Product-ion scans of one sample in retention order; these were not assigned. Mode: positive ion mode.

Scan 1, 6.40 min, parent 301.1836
Peak: 245.0785 / 1.000
Peak: 243.1623 / 0.311
Peak: 262.1917 / 0.295
Peak: 230.1019 / 0.269
Peak: 245.0526 / 0.264
Peak: 175.1491 / 0.259
Peak: 219.2101 / 0.243
Peak: 203.0840 / 0.238
Peak: 285.2421 / 0.238
Peak: 171.0024 / 0.233

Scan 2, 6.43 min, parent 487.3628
Peak: 407.3347 / 1.000
Peak: 485.2903 / 0.604
Peak: 485.7910 / 0.419
Peak: 408.3389 / 0.214
Peak: 133.0851 / 0.197
Peak: 239.1501 / 0.186
Peak: 177.1095 / 0.173
Peak: 412.7589 / 0.144
Peak: 301.2742 / 0.130
Peak: 409.3364 / 0.101

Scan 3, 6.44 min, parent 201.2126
Peak: 158.9605 / 1.000
Peak: 125.1386 / 0.616
Peak: 183.9584 / 0.500
Peak: 156.0759 / 0.453
Peak: 199.1753 / 0.430
Peak: 107.8562 / 0.372
Peak: 170.0850 / 0.151

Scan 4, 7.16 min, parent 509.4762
Peak: 133.0830 / 1.000
Peak: 283.2629 / 0.814
Peak: 369.2957 / 0.814
Peak: 327.1992 / 0.787
Peak: 450.2565 / 0.634
Peak: 177.1122 / 0.606
Peak: 449.2489 / 0.530
Peak: 315.2911 / 0.492
Peak: 166.0912 / 0.328
Peak: 465.2401 / 0.328

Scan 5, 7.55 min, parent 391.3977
Peak: 195.1214 / 1.000
Peak: 133.0829 / 0.506
Peak: 285.2763 / 0.391
Peak: 177.1124 / 0.273
Peak: 329.2976 / 0.227
Peak: 141.1629 / 0.213
Peak: 299.7067 / 0.204
Peak: 178.1167 / 0.193
Peak: 124.0299 / 0.161
Peak: 325.2174 / 0.149

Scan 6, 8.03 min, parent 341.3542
Peak: 218.9239 / 1.000
Peak: 305.1992 / 0.981
Peak: 111.0810 / 0.943
Peak: 339.2894 / 0.906
Peak: 186.1371 / 0.830
Peak: 157.1589 / 0.792
Peak: 279.2306 / 0.792
Peak: 303.3145 / 0.792
Peak: 193.1937 / 0.773
Peak: 295.1975 / 0.717

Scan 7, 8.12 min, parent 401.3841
Peak: 187.0951 / 1.000
Peak: 198.2281 / 0.820
Peak: 255.2663 / 0.713
Peak: 399.3142 / 0.639
Peak: 377.7886 / 0.606
Peak: 356.7814 / 0.508
Peak: 197.2259 / 0.475
Peak: 188.1024 / 0.434
Peak: 311.2917 / 0.402
Peak: 127.1439 / 0.385

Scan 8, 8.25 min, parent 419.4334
Peak: 353.3007 / 1.000
Peak: 354.3172 / 0.937
Peak: 195.1254 / 0.875
Peak: 133.0831 / 0.719
Peak: 375.2990 / 0.615
Peak: 169.1932 / 0.604
Peak: 127.1455 / 0.562
Peak: 90.9499 / 0.521
Peak: 107.0681 / 0.521
Peak: 99.1151 / 0.510

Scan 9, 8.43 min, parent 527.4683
Peak: 524.3580 / 1.000
Peak: 524.8647 / 0.513
Peak: 525.2465 / 0.507
Peak: 525.3624 / 0.314
Peak: 476.2843 / 0.144
Peak: 228.1288 / 0.135
Peak: 278.1913 / 0.133
Peak: 365.0921 / 0.130
Peak: 427.4783 / 0.127
Peak: 524.2476 / 0.127

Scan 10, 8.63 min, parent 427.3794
Peak: 278.0353 / 1.000
Peak: 162.9950 / 0.982
Peak: 164.9060 / 0.982
Peak: 308.0186 / 0.947
Peak: 213.0636 / 0.928
Peak: 427.3828 / 0.928
Peak: 111.0811 / 0.893
Peak: 207.0189 / 0.893
Peak: 425.3472 / 0.893
Peak: 199.1218 / 0.804

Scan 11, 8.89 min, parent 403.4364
Peak: 151.0951 / 1.000
Peak: 393.2376 / 0.444
Peak: 207.8328 / 0.421
Peak: 107.0743 / 0.384
Peak: 127.1455 / 0.384
Peak: 283.2622 / 0.361
Peak: 111.1209 / 0.346
Peak: 368.3500 / 0.338
Peak: 134.9999 / 0.331
Peak: 253.2912 / 0.301

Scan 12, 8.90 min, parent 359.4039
Peak: 107.0699 / 1.000
Peak: 350.2796 / 0.391
Peak: 319.2422 / 0.384
Peak: 155.1796 / 0.361
Peak: 342.9738 / 0.316
Peak: 250.0901 / 0.278
Peak: 295.2012 / 0.278
Peak: 226.9520 / 0.256
Peak: 225.0852 / 0.248
Peak: 175.0435 / 0.241

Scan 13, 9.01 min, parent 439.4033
Peak: 437.2261 / 1.000
Peak: 356.9627 / 0.496
Peak: 433.9949 / 0.437
Peak: 288.3419 / 0.429
Peak: 393.3271 / 0.370
Peak: 400.1336 / 0.353
Peak: 278.9781 / 0.344
Peak: 377.3100 / 0.344
Peak: 312.0336 / 0.336
Peak: 359.4106 / 0.336

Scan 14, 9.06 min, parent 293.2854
Peak: 160.1316 / 1.000
Peak: 161.1343 / 0.119
Peak: 274.6940 / 0.079
Peak: 272.1979 / 0.076
Peak: 273.2138 / 0.073
Peak: 140.1051 / 0.072
Peak: 142.1224 / 0.072
Peak: 158.9640 / 0.067
Peak: 163.1474 / 0.063
Peak: 273.2415 / 0.063

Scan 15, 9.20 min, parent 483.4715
Peak: 481.4334 / 1.000
Peak: 407.6516 / 0.704
Peak: 198.1765 / 0.622
Peak: 441.4612 / 0.622
Peak: 347.2920 / 0.612
Peak: 136.1116 / 0.520
Peak: 253.1780 / 0.500
Peak: 459.0714 / 0.490
Peak: 269.9625 / 0.479
Peak: 481.0206 / 0.459

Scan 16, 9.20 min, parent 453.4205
Peak: 451.5349 / 1.000
Peak: 371.4164 / 0.857
Peak: 382.4286 / 0.841
Peak: 225.0513 / 0.778
Peak: 315.1114 / 0.762
Peak: 319.0315 / 0.762
Peak: 155.8376 / 0.746
Peak: 445.3504 / 0.651
Peak: 428.7000 / 0.635
Peak: 451.3791 / 0.635

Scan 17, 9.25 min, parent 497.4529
Peak: 227.0338 / 1.000
Peak: 495.4138 / 0.401
Peak: 295.0361 / 0.371
Peak: 467.9799 / 0.322
Peak: 494.7053 / 0.307
Peak: 363.0583 / 0.272
Peak: 447.2763 / 0.272
Peak: 494.5238 / 0.267
Peak: 303.2037 / 0.262
Peak: 491.5320 / 0.262

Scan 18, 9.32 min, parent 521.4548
Peak: 315.0040 / 1.000
Peak: 271.7109 / 0.613
Peak: 232.1346 / 0.592
Peak: 450.3177 / 0.559
Peak: 465.2402 / 0.559
Peak: 285.2216 / 0.527
Peak: 215.1338 / 0.506
Peak: 272.9785 / 0.506
Peak: 315.0360 / 0.506
Peak: 456.3213 / 0.495

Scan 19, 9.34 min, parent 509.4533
Peak: 507.3258 / 1.000
Peak: 507.3955 / 0.936
Peak: 210.9394 / 0.833
Peak: 97.9888 / 0.821
Peak: 313.9873 / 0.679
Peak: 483.3186 / 0.679
Peak: 327.2342 / 0.654
Peak: 257.2460 / 0.628
Peak: 150.9768 / 0.602
Peak: 191.1716 / 0.602

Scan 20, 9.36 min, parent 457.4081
Peak: 345.2012 / 1.000
Peak: 455.3209 / 0.875
Peak: 320.9469 / 0.611
Peak: 329.1481 / 0.611
Peak: 441.3336 / 0.598
Peak: 233.0840 / 0.570
Peak: 455.1901 / 0.570
Peak: 218.9207 / 0.542
Peak: 388.9435 / 0.528
Peak: 319.9780 / 0.458

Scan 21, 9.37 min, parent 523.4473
Peak: 521.3789 / 1.000
Peak: 466.9230 / 0.462
Peak: 339.8441 / 0.438
Peak: 498.6089 / 0.438
Peak: 330.9485 / 0.431
Peak: 380.0316 / 0.416
Peak: 88.8647 / 0.369
Peak: 430.9402 / 0.362
Peak: 520.7193 / 0.354
Peak: 338.9642 / 0.346

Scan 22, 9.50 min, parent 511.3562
Peak: 142.9384 / 1.000
Peak: 511.3618 / 0.224
Peak: 147.1339 / 0.173
Peak: 508.5323 / 0.162
Peak: 247.0156 / 0.142
Peak: 508.6714 / 0.139
Peak: 377.2059 / 0.131
Peak: 381.3215 / 0.131
Peak: 115.0526 / 0.128
Peak: 226.9431 / 0.128

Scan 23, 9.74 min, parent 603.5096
Peak: 600.4900 / 1.000
Peak: 601.4478 / 0.424
Peak: 600.9509 / 0.230
Peak: 226.9522 / 0.221
Peak: 464.9017 / 0.206
Peak: 600.0506 / 0.197
Peak: 601.4830 / 0.194
Peak: 599.4658 / 0.191
Peak: 601.7189 / 0.182
Peak: 264.9701 / 0.170

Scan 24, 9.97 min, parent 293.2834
Peak: 160.1323 / 1.000
Peak: 161.1361 / 0.167
Peak: 158.9642 / 0.126
Peak: 142.1219 / 0.114
Peak: 91.1226 / 0.071
Peak: 264.1153 / 0.064
Peak: 96.8595 / 0.060
Peak: 157.0543 / 0.060
Peak: 77.0828 / 0.054
Peak: 181.1352 / 0.054

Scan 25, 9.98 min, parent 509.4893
Peak: 507.3895 / 1.000
Peak: 270.9817 / 0.974
Peak: 507.3324 / 0.948
Peak: 142.9517 / 0.688
Peak: 507.8042 / 0.663
Peak: 441.0795 / 0.649
Peak: 426.3145 / 0.636
Peak: 219.0213 / 0.611
Peak: 214.9586 / 0.584
Peak: 244.9837 / 0.584

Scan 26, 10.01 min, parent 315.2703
Peak: 225.0434 / 1.000
Peak: 185.0178 / 0.981
Peak: 263.0911 / 0.755
Peak: 294.2720 / 0.585

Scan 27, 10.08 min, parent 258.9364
Peak: 122.9234 / 1.000
Peak: 257.1319 / 0.781
Peak: 215.1370 / 0.750
Peak: 257.0992 / 0.703
Peak: 246.1099 / 0.656
Peak: 256.9788 / 0.547
Peak: 257.1894 / 0.391
Peak: 190.1198 / 0.203
Peak: 134.0147 / 0.094

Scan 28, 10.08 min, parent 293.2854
Peak: 160.1324 / 1.000
Peak: 161.1377 / 0.178
Peak: 90.9254 / 0.119
Peak: 131.9952 / 0.108
Peak: 229.1732 / 0.108
Peak: 273.2189 / 0.106
Peak: 142.1188 / 0.099
Peak: 120.0014 / 0.090
Peak: 106.1355 / 0.088
Peak: 291.1425 / 0.086

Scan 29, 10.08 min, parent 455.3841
Peak: 112.8965 / 1.000
Peak: 420.2276 / 0.961
Peak: 134.0170 / 0.922
Peak: 242.2789 / 0.863
Peak: 114.8907 / 0.824
Peak: 315.9837 / 0.824
Peak: 453.8513 / 0.824
Peak: 134.9979 / 0.804
Peak: 256.2966 / 0.804
Peak: 451.3747 / 0.785

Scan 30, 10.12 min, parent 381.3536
Peak: 242.9232 / 1.000
Peak: 243.9354 / 0.958
Peak: 107.9659 / 0.936
Peak: 379.2416 / 0.851
Peak: 291.9962 / 0.745
Peak: 311.1803 / 0.723
Peak: 379.1331 / 0.723
Peak: 284.9092 / 0.659
Peak: 214.0057 / 0.575
Peak: 316.0009 / 0.575

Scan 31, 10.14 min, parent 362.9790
Peak: 158.9626 / 1.000
Peak: 134.0218 / 0.632
Peak: 361.2892 / 0.541
Peak: 361.1136 / 0.480
Peak: 156.9974 / 0.469
Peak: 319.2538 / 0.408
Peak: 158.9357 / 0.398
Peak: 226.9511 / 0.398
Peak: 287.9746 / 0.388
Peak: 361.1466 / 0.388

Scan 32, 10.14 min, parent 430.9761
Peak: 226.9518 / 1.000
Peak: 429.3052 / 0.202
Peak: 132.0982 / 0.169
Peak: 428.4014 / 0.163
Peak: 394.2417 / 0.150
Peak: 343.1627 / 0.147
Peak: 362.9174 / 0.147
Peak: 429.3451 / 0.137
Peak: 158.9607 / 0.127
Peak: 359.7552 / 0.117

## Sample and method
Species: Homo sapiens
Mass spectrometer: maXis
Study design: Skin swabs from many body sites of two healthy volunteers were analysed by LC-MS/MS to map the molecular composition of the skin surface in 3D. Beauty products used by the subjects and blanks are also included.
Method: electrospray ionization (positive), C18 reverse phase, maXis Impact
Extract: ethanol-water (1:1)
Material: skin swab
Clinical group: healthy
Dataset: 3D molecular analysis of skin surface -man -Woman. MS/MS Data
